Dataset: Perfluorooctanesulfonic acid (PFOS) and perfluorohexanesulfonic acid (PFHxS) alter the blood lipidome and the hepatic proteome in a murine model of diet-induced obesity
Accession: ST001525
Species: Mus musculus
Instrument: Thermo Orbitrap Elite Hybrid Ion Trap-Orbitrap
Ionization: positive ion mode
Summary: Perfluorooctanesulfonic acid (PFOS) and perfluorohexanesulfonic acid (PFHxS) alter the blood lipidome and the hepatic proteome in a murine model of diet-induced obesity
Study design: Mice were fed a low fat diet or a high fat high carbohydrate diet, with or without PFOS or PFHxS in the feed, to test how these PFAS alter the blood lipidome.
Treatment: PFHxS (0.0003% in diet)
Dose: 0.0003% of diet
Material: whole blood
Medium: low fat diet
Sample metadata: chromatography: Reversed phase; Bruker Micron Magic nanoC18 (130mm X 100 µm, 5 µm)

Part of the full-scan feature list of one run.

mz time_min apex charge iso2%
581.257 2.29 4.7e5 - -
529.139 2.29 3.0e5 - -
649.125 2.29 2.7e5 - -
567.330 2.29 2.5e5 - -
611.356 2.29 2.2e5 - -
506.104 2.29 2.0e5 - -
556.309 2.29 2.0e5 - -
675.378 2.29 1.8e5 - -
589.845 2.29 1.7e5 - -
472.276 2.29 1.4e5 - -
355.070 2.36 1.2e7 1 19
429.089 2.36 1.1e7 1 26
376.259 2.36 3.5e6 1 -
425.110 2.36 2.9e6 1 -
411.094 2.36 2.0e6 1 13
398.241 2.36 1.1e6 - -
501.087 2.36 8.9e5 1 -
409.175 2.36 5.4e5 - -
499.275 2.36 3.3e5 - -
478.330 2.36 2.7e5 - -
441.084 2.36 1.9e5 - -
455.249 2.36 1.7e5 - -
433.204 2.36 1.7e5 - -
437.236 2.42 2.2e5 - -
426.215 2.42 3.9e4 - -
365.106 2.71 4.5e5 1 1
389.178 2.71 6.7e4 1 -
527.158 2.79 1.8e4 1 -
467.102 2.87 8.5e4 1 15
393.298 2.87 2.6e4 1 -
541.121 2.87 1.8e4 1 22
536.165 2.94 2.5e4 1 24
610.184 2.94 1.8e4 1 29
477.231 19.35 2.2e4 1 4
521.257 20.13 4.1e4 1 4
499.275 20.13 2.3e4 1 5
516.302 20.13 2.3e4 1 4
560.328 20.85 8.0e4 1 5
543.301 20.85 7.2e4 1 5
565.283 20.85 7.2e4 1 4
520.333 21.01 2.6e4 1 4
503.306 21.01 1.6e4 1 6
525.288 21.01 1.5e4 1 -
604.354 21.48 1.3e5 1 5
587.327 21.48 1.0e5 1 5
609.309 21.48 8.4e4 1 5
564.359 21.64 3.5e4 1 4
547.333 21.64 2.0e4 1 5
569.314 21.64 1.6e4 1 5
648.380 22.07 2.3e5 1 7
631.354 22.07 1.3e5 1 6
653.336 22.07 1.1e5 1 6
604.354 22.07 1.9e4 1 5
587.328 22.11 1.7e4 1 5
608.385 22.18 6.4e4 1 6
591.359 22.18 3.3e4 1 6
613.341 22.18 2.5e4 1 5
692.406 22.60 1.4e5 1 7
675.380 22.60 6.0e4 1 8
697.362 22.60 5.6e4 1 7
652.411 22.71 2.4e4 1 6
736.433 23.10 8.1e4 1 8
719.406 23.10 3.0e4 1 9
741.388 23.10 2.4e4 1 9
696.438 23.23 1.9e4 1 10
780.459 23.53 5.1e4 1 9
763.432 23.53 1.7e4 1 11
501.291 23.88 1.5e4 2 -
824.485 23.96 1.7e4 1 12
523.304 24.23 2.8e4 2 -
531.817 24.23 2.3e4 2 -
545.317 24.52 5.9e4 2 -
553.830 24.52 4.0e4 2 -
556.308 24.52 2.7e4 2 -
567.299 24.52 1.7e4 2 -
564.821 24.52 1.6e4 2 -
567.330 24.77 9.0e4 2 -
575.843 24.77 6.4e4 2 -
578.321 24.77 4.4e4 2 -
586.834 24.77 2.3e4 2 -
584.357 24.77 1.6e4 2 -
586.303 24.77 1.6e4 2 -
589.312 24.81 2.3e4 2 -
589.343 25.08 1.2e5 2 -
597.856 25.08 8.3e4 2 -
600.334 25.08 5.2e4 2 -
608.847 25.08 3.2e4 2 -
611.325 25.08 2.4e4 2 -
606.370 25.08 2.4e4 2 -
608.317 25.08 1.7e4 2 -
611.356 25.33 1.5e5 2 -
619.870 25.33 1.0e5 2 -
622.347 25.33 6.1e4 2 -
630.861 25.33 3.7e4 2 -
633.338 25.33 2.7e4 2 -
628.383 25.36 2.5e4 2 -
630.330 25.36 1.7e4 2 -
650.396 25.58 3.2e4 2 -
633.370 25.63 1.7e5 2 -
641.883 25.63 1.2e5 2 -
